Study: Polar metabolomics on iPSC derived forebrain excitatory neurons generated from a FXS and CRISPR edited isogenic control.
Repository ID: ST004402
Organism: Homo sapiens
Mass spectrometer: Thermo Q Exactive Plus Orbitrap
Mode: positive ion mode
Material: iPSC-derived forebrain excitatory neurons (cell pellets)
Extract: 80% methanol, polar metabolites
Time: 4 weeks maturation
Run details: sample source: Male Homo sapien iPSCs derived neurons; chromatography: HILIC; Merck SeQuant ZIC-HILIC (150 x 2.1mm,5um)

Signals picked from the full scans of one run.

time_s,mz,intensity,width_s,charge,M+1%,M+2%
899,228.196,1.9e4,15,-,-,-
899,174.112,1.8e4,7,-,-,-
899,102.067,1.7e4,13,-,-,-
899,107.086,1.6e4,17,-,-,-
901,149.023,3.9e5,355,-,-,-
901,118.091,6.3e4,41,-,-,-
901,251.200,2.2e4,22,-,-,-
901,227.102,2.0e4,10,-,-,-
901,184.889,1.6e4,12,-,-,-
902,373.322,2.9e4,100,-,-,-
902,164.107,2.7e4,45,-,-,-
902,274.942,1.6e4,15,-,-,-
904,141.091,1.9e4,19,-,-,-
905,70.066,2.4e5,10,-,-,-
905,108.081,2.2e4,13,-,-,-
905,154.097,2.0e4,17,-,-,-
905,196.133,1.8e4,52,-,-,-
905,230.175,1.6e4,12,-,-,-
905,220.920,1.6e4,13,-,-,-
907,113.060,2.6e4,23,-,-,-
907,188.107,2.5e4,26,-,-,-
907,124.938,2.4e4,39,-,-,-
907,235.080,1.7e4,13,-,-,-
908,118.083,6.0e4,64,-,-,-
908,183.102,2.5e4,42,-,-,-
908,149.071,2.0e4,38,-,-,-
910,187.108,2.3e4,17,-,-,-
910,198.007,2.1e4,15,-,-,-
910,269.247,2.1e4,17,-,-,-
910,192.175,2.0e4,15,-,-,-
910,146.154,1.9e4,10,-,-,-
911,134.081,3.1e4,48,-,-,-
911,180.138,2.6e4,60,-,-,-
911,87.100,2.5e4,20,-,-,-
912,153.091,2.7e4,9,-,-,-
912,97.085,2.2e4,16,-,-,-
914,118.091,5.6e4,60,-,-,-
914,197.128,2.9e4,45,-,-,-
914,276.975,2.4e4,150,-,-,-
914,118.069,2.3e4,39,-,-,-
914,155.107,2.3e4,26,-,-,-
914,241.216,2.1e4,20,-,-,-
914,168.123,1.7e4,13,-,-,-
915,148.087,2.3e4,32,-,-,-
915,184.889,2.2e4,16,-,-,-
915,185.128,2.2e4,25,-,-,-
915,225.196,2.0e4,13,-,-,-
915,98.985,1.6e4,16,-,-,-
917,156.150,2.2e4,44,-,-,-
917,186.149,2.0e4,28,-,-,-
918,100.112,4.2e5,9,-,-,-
918,118.082,6.4e4,25,-,-,-
918,116.962,2.3e4,15,-,-,-
918,140.070,2.1e4,28,-,-,-
918,116.127,2.0e4,15,-,-,-
918,118.099,1.8e4,7,-,-,-
920,203.107,2.3e4,26,-,-,-
920,199.108,2.0e4,19,-,-,-
920,280.983,1.8e4,17,-,-,-
921,238.144,2.8e4,35,-,-,-
921,240.171,1.8e4,38,-,-,-
921,107.086,1.7e4,12,-,-,-
921,200.165,1.6e4,17,-,-,-
923,70.066,2.3e5,20,-,-,-
923,199.170,2.3e4,15,-,-,-
923,260.880,2.0e4,20,-,-,-
923,328.223,1.8e4,9,-,-,-
923,108.081,1.7e4,10,-,-,-
924,227.102,2.5e4,16,-,-,-
924,133.105,2.2e4,32,-,-,-
924,170.093,1.4e4,13,-,-,-
926,122.060,2.3e4,16,-,-,-
926,209.165,1.7e4,10,-,-,-
926,175.131,1.6e4,12,-,-,-
927,146.154,1.9e4,7,-,-,-
928,124.041,1.1e5,112,-,-,-
928,171.959,3.2e4,157,-,-,-
928,154.097,3.0e4,32,-,-,-
928,84.056,2.2e4,39,-,-,-
928,187.144,1.9e4,10,-,-,-
928,234.149,1.8e4,32,-,-,-
930,131.118,4.3e5,13,-,-,-
930,213.148,1.8e4,29,-,-,-
930,162.907,1.5e4,10,-,-,-
931,137.082,2.7e4,25,-,-,-
931,184.133,2.1e4,23,-,-,-
933,259.957,2.1e4,28,-,-,-
933,140.986,1.8e4,22,-,-,-
933,228.196,1.6e4,16,-,-,-
934,74.102,2.9e4,12,-,-,-
934,94.045,2.1e4,12,-,-,-
934,187.108,2.0e4,28,-,-,-
934,209.154,2.0e4,9,-,-,-
934,188.107,1.8e4,15,-,-,-
934,98.985,1.6e4,12,-,-,-
934,177.091,1.6e4,9,-,-,-
936,197.128,2.5e4,29,-,-,-
936,212.109,1.9e4,20,-,-,-
937,129.070,2.5e4,10,-,-,-
937,165.102,2.5e4,41,-,-,-
937,184.169,2.0e4,15,-,-,-
937,105.074,1.8e4,29,-,-,-
939,251.200,2.8e4,38,-,-,-
939,181.122,2.5e4,17,-,-,-
939,235.080,2.1e4,23,-,-,-
939,126.077,2.0e4,13,-,-,-
939,261.121,2.0e4,25,-,-,-
939,206.190,1.9e4,29,-,-,-
939,118.074,1.7e4,16,-,-,-
939,220.920,1.4e4,13,-,-,-
940,153.066,2.4e4,28,-,-,-
940,146.137,2.0e4,28,-,-,-
940,213.215,1.7e4,15,-,-,-
942,128.954,2.7e5,10,-,-,-
942,227.102,2.0e4,7,-,-,-
942,115.054,2.0e4,19,-,-,-
942,164.070,1.8e4,48,-,-,-
942,264.855,1.6e4,13,-,-,-
943,183.102,2.5e4,55,-,-,-
943,204.007,2.5e4,39,-,-,-
943,71.069,2.3e4,45,-,-,-
943,113.060,2.1e4,25,-,-,-
943,118.099,2.1e4,19,-,-,-
943,130.032,2.1e4,20,-,-,-
943,284.206,1.9e4,16,-,-,-
943,228.123,1.8e4,20,-,-,-
944,203.184,1.9e4,25,-,-,-
944,137.107,1.9e4,19,-,-,-
944,302.932,1.7e4,13,-,-,-
944,194.154,1.7e4,23,-,-,-
944,198.124,1.5e4,17,-,-,-
944,180.904,1.4e4,10,-,-,-
946,107.061,2.8e4,15,-,-,-
947,100.112,4.5e5,33,-,-,-
947,118.082,6.2e4,16,-,-,-
947,212.085,5.3e4,67,-,-,-
947,239.106,5.0e4,9,-,-,-
947,88.073,2.6e4,32,-,-,-
947,158.137,2.1e4,9,-,-,-
947,97.065,1.9e4,25,-,-,-
947,141.091,1.8e4,7,-,-,-
947,121.065,1.7e4,16,-,-,-
949,97.992,3.4e5,345,-,-,-
949,196.169,2.3e4,31,-,-,-
949,164.115,1.9e4,10,-,-,-
949,197.017,1.9e4,16,-,-,-
950,203.956,2.1e4,12,-,-,-
950,124.938,2.0e4,15,-,-,-
950,126.103,2.0e4,29,-,-,-
950,227.200,1.8e4,13,-,-,-
952,70.066,2.3e5,13,-,-,-
952,236.897,1.6e4,15,-,-,-
952,131.089,1.5e4,20,-,-,-
953,149.082,2.4e4,35,-,-,-
953,119.040,2.2e4,7,-,-,-
953,156.150,2.2e4,28,-,-,-
953,121.101,1.9e4,20,-,-,-
955,118.082,5.9e4,12,-,-,-
955,107.086,1.9e4,15,-,-,-
956,142.052,2.6e4,61,-,-,-
956,177.127,2.5e4,49,-,-,-
956,162.112,2.1e4,16,-,-,-
956,133.086,1.9e4,10,-,-,-
958,100.112,4.2e5,7,-,-,-
958,227.103,1.8e4,10,-,-,-
958,276.188,1.6e4,12,-,-,-
959,188.107,2.2e4,12,-,-,-
959,115.054,2.1e4,28,-,-,-
959,148.087,1.8e4,31,-,-,-
960,275.175,2.1e4,23,-,-,-
960,184.133,2.0e4,26,-,-,-
962,86.097,2.9e5,15,-,-,-
962,140.071,2.6e4,13,-,-,-
962,220.170,2.6e4,31,-,-,-
962,203.184,1.9e4,15,-,-,-
962,185.117,1.9e4,9,-,-,-
962,209.165,1.7e4,12,-,-,-
963,251.070,2.4e4,49,-,-,-
963,236.995,2.2e4,48,-,-,-
963,196.133,1.8e4,13,-,-,-
965,131.118,4.6e5,22,-,-,-
965,118.091,4.9e4,26,-,-,-
965,118.074,1.9e4,9,-,-,-
966,118.082,5.3e4,19,-,-,-
966,155.107,2.2e4,44,-,-,-
966,300.983,1.6e4,20,-,-,-
968,125.096,2.2e4,12,-,-,-
968,170.154,1.8e4,28,-,-,-
969,100.112,4.4e5,10,-,-,-
969,232.169,2.7e4,57,-,-,-
969,141.091,2.3e4,25,-,-,-
969,140.971,1.6e4,12,-,-,-
969,194.113,1.5e4,15,-,-,-
971,74.117,2.6e4,33,-,-,-
971,107.061,2.0e4,23,-,-,-
971,183.113,2.0e4,9,-,-,-
971,136.112,1.6e4,15,-,-,-
971,160.984,1.5e4,20,-,-,-
972,235.080,1.7e4,12,-,-,-
972,111.081,1.6e4,19,-,-,-
975,118.091,5.6e4,46,-,-,-
975,123.092,2.7e4,36,-,-,-
975,230.175,2.3e4,13,-,-,-
975,187.108,1.9e4,19,-,-,-
975,119.093,1.7e4,6,-,-,-
976,164.120,2.3e4,15,-,-,-
976,382.865,2.2e4,12,-,-,-
976,77.071,2.0e4,12,-,-,-
976,141.983,1.9e4,19,-,-,-
979,204.007,2.0e4,10,-,-,-
979,108.081,1.8e4,17,-,-,-
979,284.206,1.7e4,12,-,-,-
981,100.112,4.6e5,12,-,-,-
981,83.061,2.7e5,42,-,-,-
981,70.066,2.5e5,6,1,7,-
981,153.066,2.3e4,19,-,-,-
982,128.954,3.6e5,41,-,-,-
982,269.247,1.9e4,7,-,-,-
984,96.081,2.1e5,7,-,-,-
